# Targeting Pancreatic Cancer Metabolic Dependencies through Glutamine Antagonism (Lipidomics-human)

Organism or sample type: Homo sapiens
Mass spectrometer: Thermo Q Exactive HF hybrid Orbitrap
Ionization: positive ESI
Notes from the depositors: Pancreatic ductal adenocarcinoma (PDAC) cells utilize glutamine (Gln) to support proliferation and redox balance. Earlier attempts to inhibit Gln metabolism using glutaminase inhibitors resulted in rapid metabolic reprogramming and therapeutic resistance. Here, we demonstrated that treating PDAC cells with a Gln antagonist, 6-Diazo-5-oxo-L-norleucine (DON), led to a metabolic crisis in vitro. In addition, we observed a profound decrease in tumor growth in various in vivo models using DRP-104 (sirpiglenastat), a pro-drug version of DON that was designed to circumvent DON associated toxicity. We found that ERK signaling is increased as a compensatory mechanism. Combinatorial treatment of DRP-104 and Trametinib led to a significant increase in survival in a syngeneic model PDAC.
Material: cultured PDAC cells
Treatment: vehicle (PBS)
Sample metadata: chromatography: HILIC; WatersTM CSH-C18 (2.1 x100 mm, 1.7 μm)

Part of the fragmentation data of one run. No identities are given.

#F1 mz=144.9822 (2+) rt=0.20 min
144.982(24.3) 121.967(71.6)
121.550(29.8) 121.524(100.0)
121.509(27.8) 121.499(51.0)
121.479(94.4) 121.459(39.5)
93.485(24.1) 77.781(35.3)
77.774(61.5) 77.750(83.1)
77.740(39.6) 62.930(34.5)

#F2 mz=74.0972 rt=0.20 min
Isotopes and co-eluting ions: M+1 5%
74.097(100.0) 62.667(1.4)
57.046(11.8) 54.014(1.4)
53.995(1.5)

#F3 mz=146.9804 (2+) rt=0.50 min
123.965(58.8) 121.545(48.5)
121.524(100.0) 121.504(44.8)
121.480(89.3) 121.464(27.9)
121.453(35.4) 77.782(50.3)
77.776(28.8) 77.772(75.9)
77.748(41.5) 77.740(46.8)
77.728(34.0) 64.928(32.2)

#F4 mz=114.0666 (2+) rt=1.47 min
121.555(21.6) 121.526(43.7)
121.507(29.1) 121.485(45.8)
121.460(22.0) 114.067(100.0)
77.786(24.4) 77.777(37.8)
77.772(15.6) 77.755(30.8)
77.750(15.7) 77.743(27.6)
77.731(18.8) 69.071(12.3)

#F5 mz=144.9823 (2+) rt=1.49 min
121.967(100.0) 121.551(20.7)
121.541(26.6) 121.524(70.4)
121.506(23.8) 121.485(57.3)
121.473(20.2) 121.462(28.3)
77.786(40.5) 77.780(43.2)
77.772(42.9) 77.751(53.8)
77.740(41.0) 62.930(54.9)

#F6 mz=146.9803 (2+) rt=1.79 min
123.965(57.9) 121.547(33.6)
121.529(100.0) 121.513(51.0)
121.501(61.0) 121.491(51.7)
121.480(63.8) 77.785(49.2)
77.776(80.5) 77.768(30.0)
77.757(56.2) 77.751(74.4)
77.740(39.3) 64.928(38.6)

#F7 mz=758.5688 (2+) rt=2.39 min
758.569(40.9) 184.073(100.0)
125.000(20.5) 104.107(2.4)
98.985(10.1) 86.097(23.4)
71.074(6.8) 60.082(3.6)

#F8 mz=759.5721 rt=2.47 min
759.573(47.4) 185.077(13.7)
184.073(100.0) 125.000(23.3)
104.107(2.5) 98.985(13.7)
87.100(3.2) 86.097(25.4)
71.074(7.3) 60.082(4.3)

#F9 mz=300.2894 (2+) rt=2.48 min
300.289(65.8) 283.262(14.9)
211.310(7.6) 193.138(7.4)
121.532(6.6) 121.521(6.7)
121.499(7.0) 121.484(10.0)
121.458(8.0) 77.785(9.1)
77.775(12.0) 77.751(11.3)
62.061(100.0) 57.071(9.2)

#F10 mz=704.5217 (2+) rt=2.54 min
704.521(39.6) 184.073(100.0)
125.000(19.9) 104.108(2.2)
98.985(10.9) 86.097(22.4)
71.074(5.8) 60.082(3.6)

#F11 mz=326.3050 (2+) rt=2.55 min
326.305(100.0) 121.526(2.6)
121.482(2.2) 121.463(1.6)
95.086(1.7) 88.076(54.5)
85.102(1.6) 81.071(1.6)
77.785(1.5) 77.778(1.6)
77.755(1.5) 71.086(2.7)
70.066(5.9) 57.071(4.7)

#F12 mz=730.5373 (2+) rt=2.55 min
730.538(52.6) 184.073(100.0)
125.000(19.1) 104.108(2.4)
98.985(12.5) 86.097(22.9)
71.074(6.6) 60.082(3.3)

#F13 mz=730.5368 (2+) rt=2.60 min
730.537(47.3) 184.073(100.0)
125.000(20.2) 104.107(2.4)
98.985(11.2) 86.097(23.4)
71.074(7.1) 60.082(3.7)

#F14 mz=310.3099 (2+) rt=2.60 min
310.310(100.0) 228.231(4.7)
210.058(3.7) 121.549(1.7)
121.523(3.5) 121.508(2.1)
121.487(1.9) 121.476(2.2)
121.456(1.6) 77.786(2.2)
77.772(3.0) 77.748(2.3)
77.738(2.2) 72.045(12.1)

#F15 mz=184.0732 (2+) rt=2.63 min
184.073(100.0) 125.000(20.5)
121.524(17.7) 121.503(12.8)
121.488(8.0) 121.477(9.8)
98.985(14.2) 86.097(31.0)
77.786(11.4) 77.775(16.0)
77.765(6.8) 77.751(17.7)
77.738(8.4) 77.730(6.6)

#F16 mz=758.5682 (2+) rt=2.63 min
758.569(37.8) 184.073(100.0)
125.000(21.9) 104.107(2.8)
98.985(12.0) 86.097(24.6)
71.074(7.1) 60.082(3.8)

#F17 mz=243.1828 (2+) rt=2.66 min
345.238(12.0) 302.196(43.5)
243.183(80.8) 202.107(11.7)
193.139(49.3) 123.117(28.1)
121.506(12.8) 121.485(19.2)
102.092(100.0) 84.081(14.1)
81.071(17.8) 77.785(12.6)
77.771(10.8) 77.752(17.2)

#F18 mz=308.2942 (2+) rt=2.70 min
308.294(100.0) 210.223(17.1)
134.097(7.1) 121.544(7.5)
121.522(11.6) 121.499(7.9)
121.482(16.9) 121.456(6.1)
77.784(10.1) 77.773(10.6)
77.753(13.9) 77.739(6.7)
72.045(34.2) 55.055(6.2)

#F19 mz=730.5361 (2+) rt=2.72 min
730.538(54.4) 184.073(100.0)
125.000(21.8) 121.523(2.2)
121.481(2.3) 104.108(2.5)
98.985(12.7) 86.097(25.0)
71.074(6.8) 60.082(3.7)

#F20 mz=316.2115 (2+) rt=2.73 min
316.212(100.0) 216.123(19.3)
211.078(7.5) 123.117(10.0)
121.523(8.4) 121.487(6.1)
116.053(13.0) 102.092(46.8)
100.076(16.5) 88.022(6.2)
84.081(7.6) 81.071(6.5)
77.772(7.1) 77.740(6.3)

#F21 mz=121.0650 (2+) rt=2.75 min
121.065(11.5) 105.045(18.7)
95.050(22.6) 93.070(100.0)
91.055(58.5) 77.798(4.9)
77.785(17.6) 77.777(13.7)
77.772(9.9) 77.764(6.4)
77.753(24.5) 77.742(12.7)
65.040(5.9) 53.040(5.4)

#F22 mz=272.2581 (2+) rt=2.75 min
272.257(48.9) 255.232(16.2)
214.159(13.6) 121.551(10.1)
121.534(10.7) 121.523(23.9)
121.505(21.6) 121.481(29.9)
121.458(11.4) 77.788(10.0)
77.774(26.1) 77.752(25.7)
77.740(15.6) 62.061(100.0)

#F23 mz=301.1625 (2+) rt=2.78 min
301.163(77.3) 284.266(18.7)
214.094(70.6) 213.091(21.6)
121.527(11.1) 119.049(11.6)
92.058(13.9) 91.055(15.0)
89.079(12.3) 88.076(46.6)
77.776(11.2) 63.064(11.8)
62.061(100.0) 57.071(8.9)

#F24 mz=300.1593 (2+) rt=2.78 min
300.159(72.0) 283.264(17.9)
282.279(4.8) 213.091(88.3)
165.070(5.0) 152.062(6.2)
121.530(7.4) 121.506(4.6)
119.049(18.0) 91.055(23.7)
88.076(52.2) 77.776(6.3)
62.061(100.0) 57.071(11.1)

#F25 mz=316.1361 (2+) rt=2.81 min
316.140(35.0) 216.123(32.1)
210.095(7.7) 176.092(7.7)
123.117(20.4) 121.521(9.1)
116.053(22.7) 102.092(100.0)
100.076(30.7) 88.022(13.2)
84.081(14.8) 81.071(11.5)
72.045(10.1) 59.991(9.5)

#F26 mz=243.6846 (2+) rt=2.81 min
486.035(26.8) 303.199(36.4)
302.197(25.1) 243.684(91.2)
211.421(33.1) 193.640(35.0)
121.551(27.2) 121.530(51.2)
121.508(24.9) 121.483(56.2)
102.092(100.0) 77.784(29.0)
77.773(47.6) 77.741(35.1)

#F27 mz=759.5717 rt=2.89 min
759.572(49.3) 185.077(12.8)
184.073(100.0) 125.000(22.8)
104.107(2.4) 98.985(12.3)
87.100(3.2) 86.097(22.2)
71.074(6.0) 60.082(3.1)

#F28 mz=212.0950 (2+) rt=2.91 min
212.095(100.0) 168.069(1.6)
123.011(3.0) 121.552(1.5)
121.529(2.7) 121.507(2.1)
121.490(1.6) 121.462(1.4)
90.092(3.1) 88.076(1.4)
77.779(1.3) 77.753(2.1)
72.082(4.3) 58.066(4.6)

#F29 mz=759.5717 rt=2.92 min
759.572(49.3) 185.077(13.2)
184.073(100.0) 125.000(23.5)
104.107(2.3) 98.985(13.2)
87.100(3.4) 86.097(25.5)
71.074(7.5) 60.082(4.5)

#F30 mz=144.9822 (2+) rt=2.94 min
121.966(62.0) 121.554(42.3)
121.532(63.7) 121.521(33.6)
121.510(44.0) 121.484(100.0)
121.468(36.3) 121.457(31.3)
77.784(49.9) 77.773(60.7)
77.754(67.3) 77.740(55.8)
77.732(26.2) 62.930(29.2)

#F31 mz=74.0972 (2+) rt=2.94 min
93.480(3.6) 77.798(4.5)
77.788(10.4) 77.778(9.4)
77.772(10.5) 77.763(4.9)
77.755(7.1) 77.750(10.2)
77.743(10.5) 77.738(5.1)
77.730(5.2) 77.717(3.7)
74.097(100.0) 57.046(12.8)

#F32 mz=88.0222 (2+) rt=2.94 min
88.022(100.0) 77.790(6.2)
77.785(8.5) 77.776(14.1)
77.767(2.7) 77.754(14.6)
77.750(2.9) 77.743(10.0)
77.731(3.2) 72.999(42.0)
70.066(22.7) 61.012(3.6)
59.991(13.8) 56.050(8.2)

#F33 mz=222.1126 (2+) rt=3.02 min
222.112(100.0) 212.680(9.6)
135.044(90.3) 121.536(10.4)
121.525(11.0) 121.503(8.9)
121.488(18.8) 107.050(10.4)
105.045(7.8) 88.076(66.6)
79.055(18.1) 77.790(9.8)
77.779(12.7) 77.754(16.7)

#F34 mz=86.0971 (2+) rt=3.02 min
93.728(2.8) 91.929(3.1)
86.097(70.1) 77.788(10.5)
77.783(3.9) 77.776(16.3)
77.770(3.8) 77.753(15.6)
77.743(10.6) 77.733(3.4)
77.729(4.4) 71.074(100.0)
70.066(5.5) 56.050(24.0)

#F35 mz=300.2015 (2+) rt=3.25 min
283.262(21.7) 283.175(59.8)
282.278(35.4) 213.091(56.2)
211.309(26.5) 133.086(30.5)
121.528(41.5) 121.506(30.4)
121.488(24.9) 89.060(50.4)
88.076(29.9) 77.777(25.5)
77.752(32.6) 62.061(100.0)

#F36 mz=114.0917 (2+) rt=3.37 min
121.549(19.7) 121.540(9.6)
121.524(25.8) 121.508(12.6)
121.499(10.5) 121.489(17.2)
121.478(21.8) 121.459(14.5)
114.092(100.0) 96.081(9.3)
77.788(20.4) 77.775(30.3)
77.751(27.5) 77.741(18.2)

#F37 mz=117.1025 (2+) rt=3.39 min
121.553(41.2) 121.533(57.0)
121.521(37.8) 121.486(85.7)
121.460(44.8) 100.076(56.5)
77.788(45.4) 77.778(31.7)
77.772(43.7) 77.754(55.8)
77.749(31.3) 77.741(63.2)
74.097(100.0) 72.045(55.2)

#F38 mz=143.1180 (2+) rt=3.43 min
143.118(63.4) 121.547(32.5)
121.527(100.0) 121.507(61.1)
121.493(28.7) 121.482(76.2)
121.458(26.2) 83.086(32.3)
77.786(52.6) 77.782(27.2)
77.776(92.5) 77.753(77.9)
77.740(53.4) 61.040(65.5)

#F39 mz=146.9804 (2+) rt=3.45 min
123.964(68.0) 121.551(46.6)
121.532(96.5) 121.512(39.1)
121.486(100.0) 121.464(53.3)
84.303(15.9) 77.798(23.6)
77.788(58.1) 77.778(77.6)
77.763(18.3) 77.755(76.7)
77.743(56.2) 77.730(22.2)

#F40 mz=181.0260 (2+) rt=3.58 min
181.026(100.0) 121.538(7.3)
121.528(16.9) 121.514(8.2)
121.483(16.1) 121.464(7.0)
98.984(10.7) 83.050(10.4)
77.788(7.0) 77.780(7.7)
77.775(10.0) 77.767(5.9)
77.752(9.9) 77.742(7.5)

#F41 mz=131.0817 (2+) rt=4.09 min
121.548(18.9) 121.533(15.1)
121.522(24.2) 121.507(30.0)
121.486(35.9) 121.475(14.3)
121.465(15.3) 88.076(100.0)
77.785(25.3) 77.772(26.0)
77.754(30.5) 77.748(14.4)
77.743(16.1) 70.066(18.3)

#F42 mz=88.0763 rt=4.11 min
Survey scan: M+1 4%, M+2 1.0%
88.076(100.0) 77.796(2.3)
77.788(5.5) 77.776(11.8)
77.763(3.5) 77.754(7.9)
77.748(3.6) 77.743(2.9)
77.739(5.0) 77.729(2.8)
77.719(2.3) 70.066(33.7)
60.756(2.1) 52.142(2.3)

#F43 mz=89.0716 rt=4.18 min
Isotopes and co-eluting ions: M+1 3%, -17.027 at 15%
89.072(7.4) 72.045(100.0)

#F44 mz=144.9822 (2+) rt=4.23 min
121.966(100.0) 121.553(22.8)
121.530(48.4) 121.506(42.0)
121.489(36.0) 121.478(27.1)
121.460(26.2) 77.784(19.8)
77.780(28.3) 77.778(23.3)
77.772(17.3) 77.751(43.2)
77.742(32.1) 62.930(57.7)

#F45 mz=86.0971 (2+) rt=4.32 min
93.486(2.2) 86.097(65.0)
77.798(2.4) 77.793(3.5)
77.787(7.5) 77.782(3.9)
77.776(11.1) 77.768(3.3)
77.753(11.3) 77.740(4.6)
77.732(3.3) 71.074(100.0)
58.066(2.6) 56.050(12.9)

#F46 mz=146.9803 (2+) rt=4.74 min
123.965(41.2) 121.553(38.8)
121.544(20.7) 121.529(100.0)
121.502(53.0) 121.482(82.7)
121.462(45.0) 77.785(31.5)
77.777(64.1) 77.772(31.0)
77.764(21.9) 77.753(84.7)
77.744(41.5) 64.928(36.0)

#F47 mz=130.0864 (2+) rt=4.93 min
130.087(100.0) 121.549(29.5)
121.530(54.5) 121.509(22.6)
121.499(16.5) 121.483(55.8)
121.460(24.7) 85.053(35.7)
77.784(14.8) 77.774(44.2)
77.750(32.9) 77.743(17.8)
77.738(17.9) 77.730(15.9)

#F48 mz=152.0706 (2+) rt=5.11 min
152.070(31.5) 134.060(100.0)
121.535(14.4) 121.522(18.4)
121.514(10.3) 121.500(11.6)
121.484(29.4) 121.474(10.3)
121.457(11.7) 77.787(18.0)
77.776(23.1) 77.771(10.4)
77.750(22.1) 77.737(9.8)

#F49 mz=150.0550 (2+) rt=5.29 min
150.055(100.0) 122.060(23.9)
121.533(19.0) 121.522(25.3)
121.514(22.0) 121.501(19.8)
121.485(37.5) 121.459(22.6)
94.066(35.8) 77.787(18.7)
77.777(27.9) 77.771(15.3)
77.752(34.7) 77.739(21.3)

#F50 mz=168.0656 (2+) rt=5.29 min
168.066(51.1) 150.055(100.0)
121.548(16.8) 121.527(28.7)
121.506(17.9) 121.480(34.8)
121.453(8.8) 94.066(19.2)
77.785(15.5) 77.774(22.3)
77.750(27.8) 77.737(11.9)
77.728(8.6) 67.055(8.8)

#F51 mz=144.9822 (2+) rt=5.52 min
121.966(100.0) 121.556(25.9)
121.534(45.8) 121.511(38.5)
121.494(25.5) 121.483(44.9)
121.467(23.2) 77.790(21.9)
77.778(43.2) 77.773(16.2)
77.753(37.9) 77.744(25.2)
77.730(15.9) 62.930(52.3)

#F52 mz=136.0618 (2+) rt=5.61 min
136.062(100.0) 121.547(9.7)
121.533(13.5) 121.523(11.1)
121.508(18.4) 121.489(17.7)
121.478(9.8) 119.035(16.5)
77.785(13.5) 77.778(12.6)
77.772(10.1) 77.755(12.7)
77.750(9.4) 77.740(13.5)

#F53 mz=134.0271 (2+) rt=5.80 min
121.554(32.7) 121.536(31.1)
121.525(81.1) 121.505(69.3)
121.496(24.9) 121.480(71.4)
121.457(30.7) 88.022(100.0)
77.788(25.4) 77.779(40.1)
77.773(60.6) 77.763(32.9)
77.750(62.3) 77.731(24.2)

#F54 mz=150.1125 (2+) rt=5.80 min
150.113(100.0) 132.102(37.2)
121.535(17.9) 121.525(39.0)
121.517(15.0) 121.505(33.9)
121.480(38.6) 77.787(24.7)
77.778(34.1) 77.768(20.9)
77.755(25.9) 77.749(17.1)
77.742(24.2) 70.066(14.2)

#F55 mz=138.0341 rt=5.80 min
138.034(23.8) 98.060(18.1)
91.026(100.0) 73.982(14.9)
54.016(24.1) 54.011(17.5)

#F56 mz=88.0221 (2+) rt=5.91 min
88.022(100.0) 77.807(3.6)
77.797(5.6) 77.787(5.0)
77.782(4.5) 77.774(19.1)
77.764(4.0) 77.751(18.3)
77.740(14.5) 77.728(7.0)
70.066(4.4) 61.011(13.4)
60.976(3.6) 58.996(41.9)

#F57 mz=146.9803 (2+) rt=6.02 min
123.965(65.0) 121.552(37.2)
121.544(31.3) 121.530(100.0)
121.505(74.3) 121.487(74.1)
121.476(33.5) 121.458(42.0)
77.788(39.4) 77.776(91.0)
77.764(31.9) 77.754(66.1)
77.739(35.0) 64.928(28.3)

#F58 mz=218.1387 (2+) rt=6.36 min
218.139(61.4) 213.737(4.4)
159.065(24.1) 121.548(5.6)
121.525(10.7) 121.502(6.4)
121.484(11.8) 85.029(100.0)
77.787(6.0) 77.775(11.4)
77.764(3.7) 77.755(5.7)
77.740(6.8) 60.081(8.5)

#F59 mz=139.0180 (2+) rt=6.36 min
121.549(43.3) 121.528(100.0)
121.505(66.6) 121.489(50.3)
121.478(36.6) 121.462(54.0)
93.488(17.5) 77.787(59.8)
77.775(91.5) 77.771(23.7)
77.765(23.9) 77.756(32.5)
77.751(49.0) 77.743(48.4)

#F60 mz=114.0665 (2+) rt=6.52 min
121.548(19.8) 121.531(49.1)
121.519(23.7) 121.503(24.1)
121.489(22.9) 121.478(29.1)
121.466(22.1) 114.067(100.0)
86.072(17.8) 77.788(31.9)
77.782(22.4) 77.773(43.5)
77.752(44.2) 77.740(29.6)

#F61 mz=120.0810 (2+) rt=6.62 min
120.081(100.0) 105.045(6.7)
103.055(72.3) 95.050(5.3)
93.071(11.6) 91.055(10.7)
77.805(3.3) 77.797(3.9)
77.785(9.4) 77.778(6.0)
77.772(8.1) 77.755(6.6)
77.749(9.0) 77.740(8.8)

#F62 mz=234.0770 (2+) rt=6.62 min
234.077(100.0) 212.671(14.0)
144.993(86.7) 121.549(12.2)
121.534(13.6) 121.523(11.7)
121.506(19.6) 121.487(25.7)
112.074(12.8) 77.786(13.5)
77.778(12.4) 77.773(11.6)
77.754(23.2) 77.744(13.6)

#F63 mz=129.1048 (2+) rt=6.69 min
129.105(100.0) 121.527(18.7)
121.508(12.9) 121.485(21.0)
121.459(7.9) 111.081(49.5)
111.065(9.7) 101.069(8.3)
100.094(8.1) 98.078(9.5)
77.787(11.9) 77.778(11.9)
77.755(11.9) 77.743(10.6)

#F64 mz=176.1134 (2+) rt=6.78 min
176.114(4.4) 140.079(3.1)
129.105(100.0) 121.506(2.1)
121.484(2.8) 111.082(17.6)
100.094(2.2) 77.752(2.4)

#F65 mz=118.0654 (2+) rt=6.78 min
121.553(29.3) 121.537(39.2)
121.529(79.0) 121.512(29.4)
121.502(52.6) 121.482(100.0)
121.462(42.3) 118.065(52.5)
105.045(39.7) 95.049(48.3)
77.779(51.0) 77.775(62.4)
77.752(82.3) 77.741(51.5)

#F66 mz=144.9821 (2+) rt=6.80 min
121.966(97.6) 121.536(30.3)
121.525(100.0) 121.516(28.4)
121.505(62.4) 121.479(88.5)
121.455(33.6) 77.787(41.8)
77.777(53.8) 77.771(60.4)
77.754(42.7) 77.748(51.7)
77.741(33.9) 62.930(33.7)

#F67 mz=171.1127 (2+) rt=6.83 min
171.113(100.0) 125.108(25.6)
121.552(17.5) 121.533(28.7)
121.514(18.1) 121.504(11.7)
121.489(25.9) 121.465(18.4)
108.081(10.9) 77.790(20.1)
77.780(19.4) 77.774(22.5)
77.752(20.1) 77.745(11.2)

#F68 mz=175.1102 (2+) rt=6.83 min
128.101(100.0) 121.549(10.8)
121.530(16.0) 121.510(7.6)
121.500(9.7) 121.486(15.9)
121.461(10.2) 110.078(15.4)
77.787(7.6) 77.778(6.9)
77.772(17.9) 77.762(6.8)
77.755(7.7) 77.749(15.7)

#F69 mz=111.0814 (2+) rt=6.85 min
121.555(19.5) 121.530(42.8)
121.515(30.5) 121.505(40.4)
121.486(52.9) 121.474(18.4)
121.456(18.7) 111.081(100.0)
101.070(39.4) 77.785(32.8)
77.772(33.7) 77.755(26.4)
77.749(31.0) 77.739(28.1)

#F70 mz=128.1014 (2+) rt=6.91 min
128.101(100.0) 121.552(22.4)
121.532(34.7) 121.521(15.1)
121.487(39.5) 121.462(22.1)
110.078(49.1) 77.784(20.1)
77.774(33.9) 77.764(15.5)
77.756(14.5) 77.750(23.8)
77.744(20.6) 77.730(14.7)

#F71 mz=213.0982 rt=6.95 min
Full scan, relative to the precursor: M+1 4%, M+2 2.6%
213.098(100.0) 123.012(2.5)
91.095(1.8) 90.092(2.3)
88.076(2.0) 73.085(2.4)
72.082(1.8) 70.066(2.0)
61.092(1.3) 58.066(3.5)
54.015(1.5) 54.008(1.5)
53.988(1.8)

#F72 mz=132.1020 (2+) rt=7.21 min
121.555(32.9) 121.537(24.7)
121.528(91.0) 121.511(44.2)
121.501(26.8) 121.489(71.8)
121.468(48.5) 86.097(100.0)
77.788(46.9) 77.780(39.7)
77.774(56.8) 77.754(79.1)
77.743(54.4) 77.732(20.0)

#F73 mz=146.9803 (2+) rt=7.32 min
123.964(45.9) 121.549(25.4)
121.530(100.0) 121.508(75.3)
121.486(99.2) 121.460(35.0)
77.789(58.5) 77.784(23.7)
77.779(62.5) 77.773(36.8)
77.764(24.4) 77.756(70.1)
77.750(27.6) 77.743(59.5)

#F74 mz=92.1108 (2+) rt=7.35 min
99.935(17.7) 92.111(100.0)
77.799(14.1) 77.786(54.0)
77.774(70.6) 77.757(17.1)
77.752(78.7) 77.743(39.0)
77.733(12.8) 77.728(13.4)
75.756(14.6) 66.047(12.6)
59.576(13.3) 56.013(23.5)

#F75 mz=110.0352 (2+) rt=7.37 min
128.046(100.0) 121.549(30.6)
121.523(41.8) 121.508(38.7)
121.488(40.5) 121.477(22.6)
110.035(62.5) 82.041(36.8)
77.786(39.3) 77.773(45.9)
77.755(34.7) 77.749(26.6)
77.739(26.3) 55.030(61.8)

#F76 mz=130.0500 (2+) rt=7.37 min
130.050(12.1) 121.550(13.2)
121.536(10.6) 121.527(29.9)
121.512(10.9) 121.501(15.1)
121.483(29.6) 121.464(14.4)
84.045(100.0) 77.787(14.6)
77.780(14.1) 77.775(25.7)
77.752(22.6) 77.742(9.9)

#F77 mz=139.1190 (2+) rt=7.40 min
121.545(10.3) 121.533(12.6)
121.522(12.0) 121.509(12.0)
121.498(8.4) 121.480(24.2)
121.462(9.0) 92.111(100.0)
81.045(7.9) 77.787(14.2)
77.774(23.1) 77.754(16.5)
77.748(8.8) 77.739(15.8)

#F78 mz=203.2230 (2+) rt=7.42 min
203.223(19.7) 129.139(100.0)
121.552(8.2) 121.531(16.4)
121.508(13.0) 121.479(16.1)
121.463(9.3) 112.112(64.5)
84.081(49.3) 77.784(10.3)
77.777(7.3) 77.772(12.8)
77.752(17.2) 58.066(8.6)

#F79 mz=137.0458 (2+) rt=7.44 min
137.046(100.0) 121.550(8.1)
121.531(15.4) 121.521(6.7)
121.500(10.8) 121.486(14.8)
121.460(10.9) 119.035(7.4)
110.035(15.2) 77.783(6.7)
77.779(7.7) 77.773(18.9)
77.749(15.9) 77.742(7.7)

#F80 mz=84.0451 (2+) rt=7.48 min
84.045(100.0) 77.797(5.1)
77.784(10.2) 77.776(19.1)
77.770(7.8) 77.762(5.6)
77.752(22.3) 77.745(4.6)
77.740(13.6) 77.729(7.9)
77.718(4.9) 56.050(48.5)

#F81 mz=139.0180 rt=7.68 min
121.549(28.6) 121.532(27.6)
121.522(31.1) 121.505(30.1)
121.492(19.1) 121.483(55.4)
121.462(31.1) 92.111(100.0)
77.786(34.9) 77.777(24.0)
77.772(24.2) 77.757(14.2)
77.752(46.1) 77.741(30.6)

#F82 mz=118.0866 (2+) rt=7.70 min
121.551(4.9) 121.542(4.5)
121.527(13.7) 121.501(8.0)
121.483(14.5) 121.463(6.3)
118.087(100.0) 77.788(5.7)
77.783(4.9) 77.774(12.7)
77.752(12.5) 77.742(6.2)
59.074(24.7) 58.066(27.3)

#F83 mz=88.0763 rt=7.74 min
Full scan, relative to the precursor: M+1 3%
88.076(100.0) 77.789(2.8)
77.780(1.5) 77.775(6.2)
77.762(2.3) 77.756(2.5)
77.751(4.4) 77.746(1.7)
77.740(4.0) 77.730(2.1)
72.809(1.3) 70.066(38.6)
68.050(1.7) 64.166(1.2)

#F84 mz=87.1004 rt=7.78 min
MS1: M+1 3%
87.100(100.0) 77.883(13.1)
75.033(12.9) 70.074(81.6)
58.062(15.1) 53.997(11.1)
53.990(13.8)

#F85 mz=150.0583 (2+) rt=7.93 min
133.032(68.9) 121.553(18.8)
121.535(18.9) 121.524(20.8)
121.507(28.3) 121.482(31.9)
104.053(100.0) 102.055(27.9)
77.789(16.4) 77.774(32.3)
77.753(34.2) 77.741(18.6)
61.011(61.0) 56.050(93.2)

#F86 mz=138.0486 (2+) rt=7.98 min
138.049(43.9) 121.553(27.8)
121.530(57.7) 121.516(39.6)
121.507(45.6) 121.488(34.8)
121.477(39.2) 121.459(39.6)
91.040(100.0) 77.785(42.0)
77.778(29.9) 77.773(70.5)
77.752(64.9) 63.018(63.3)

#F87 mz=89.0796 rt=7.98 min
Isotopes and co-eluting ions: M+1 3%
89.080(100.0) 77.806(2.8)
77.788(6.7) 77.776(11.2)
77.771(4.7) 77.764(4.8)
77.750(13.6) 77.741(5.6)
77.737(3.0) 77.727(4.3)
75.580(2.8) 71.069(43.6)
70.143(2.3) 54.009(2.5)

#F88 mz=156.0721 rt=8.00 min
156.072(13.1) 138.049(71.7)
109.064(100.0) 107.066(19.1)
91.040(11.5) 78.068(7.1)
77.028(4.9) 63.018(63.6)
60.057(95.8) 53.991(2.1)

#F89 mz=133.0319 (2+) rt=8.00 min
133.032(39.3) 121.543(22.4)
121.524(39.9) 121.504(26.1)
121.489(15.8) 121.478(26.9)
121.464(17.0) 87.100(23.0)
87.027(100.0) 77.784(19.8)
77.774(32.4) 77.751(31.2)
77.743(14.4) 61.011(75.2)

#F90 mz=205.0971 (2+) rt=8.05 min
188.071(100.0) 146.060(36.6)
144.081(6.9) 143.073(8.4)
132.081(6.9) 121.549(6.2)
121.524(13.9) 121.500(6.1)
121.482(13.9) 121.462(6.0)
118.065(29.1) 77.775(10.7)
77.752(9.0) 77.737(6.1)

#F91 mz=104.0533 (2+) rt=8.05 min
121.546(11.2) 121.534(5.9)
121.523(17.5) 121.500(8.7)
121.482(21.4) 121.463(6.2)
77.785(12.1) 77.774(18.8)
77.751(19.2) 77.742(6.0)
77.737(6.7) 61.011(100.0)
60.082(11.1) 56.050(26.7)
